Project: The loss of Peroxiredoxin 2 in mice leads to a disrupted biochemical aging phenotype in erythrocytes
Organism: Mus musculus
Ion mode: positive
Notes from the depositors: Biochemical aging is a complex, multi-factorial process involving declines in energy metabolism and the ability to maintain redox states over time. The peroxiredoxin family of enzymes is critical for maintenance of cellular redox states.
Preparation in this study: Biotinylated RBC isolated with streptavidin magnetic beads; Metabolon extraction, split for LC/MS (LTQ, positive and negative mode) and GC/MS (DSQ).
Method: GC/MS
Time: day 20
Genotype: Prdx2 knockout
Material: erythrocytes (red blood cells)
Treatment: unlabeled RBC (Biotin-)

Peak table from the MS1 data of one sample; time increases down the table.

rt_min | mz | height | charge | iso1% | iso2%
10.03 | 205.2 | 1.0e5 | - | - | -
10.03 | 159.3 | 1.0e5 | - | - | -
10.03 | 87.1 | 8.8e4 | - | - | -
10.03 | 158.2 | 8.5e4 | - | - | -
10.03 | 118.2 | 8.1e4 | - | - | -
10.03 | 139.1 | 7.8e4 | - | - | -
10.03 | 104.1 | 7.6e4 | - | - | -
10.03 | 327.2 | 7.6e4 | - | - | -
10.03 | 297.0 | 7.4e4 | - | - | -
10.03 | 202.4 | 7.2e4 | - | - | -
10.03 | 169.2 | 7.1e4 | - | - | -
10.03 | 282.2 | 6.5e4 | - | - | -
10.04 | 70.2 | 1.5e5 | - | - | -
10.04 | 65.2 | 1.3e5 | - | - | -
10.04 | 223.6 | 1.3e5 | - | - | -
10.04 | 135.1 | 8.8e4 | - | - | -
10.07 | 280.2 | 1.3e5 | - | - | -
10.07 | 218.3 | 7.5e4 | - | - | -
10.07 | 265.2 | 1.6e5 | - | - | -
10.07 | 206.4 | 1.1e5 | - | - | -
10.08 | 205.8 | 6.9e4 | - | - | -
10.11 | 270.5 | 1.1e5 | - | - | -
10.11 | 363.2 | 1.0e5 | - | - | -
10.11 | 156.2 | 8.1e4 | - | - | -
10.11 | 213.1 | 6.4e4 | - | - | -
10.11 | 273.2 | 2.6e5 | - | - | -
10.11 | 229.1 | 2.5e5 | - | - | -
10.11 | 241.1 | 2.5e5 | 1 | 17 | 18
10.11 | 271.3 | 1.4e5 | - | - | -
10.11 | 148.0 | 1.1e5 | - | - | -
10.11 | 204.2 | 1.1e5 | - | - | -
10.11 | 255.2 | 1.1e5 | - | - | -
10.11 | 133.0 | 1.1e5 | - | - | -
10.11 | 242.3 | 9.7e4 | - | - | -
10.11 | 274.4 | 9.6e4 | - | - | -
10.11 | 256.1 | 9.4e4 | - | - | -
10.11 | 299.2 | 9.3e4 | - | - | -
10.11 | 209.0 | 6.7e4 | 1 | 23 | -
10.11 | 272.2 | 6.5e4 | - | - | -
10.11 | 206.6 | 2.0e5 | - | - | -
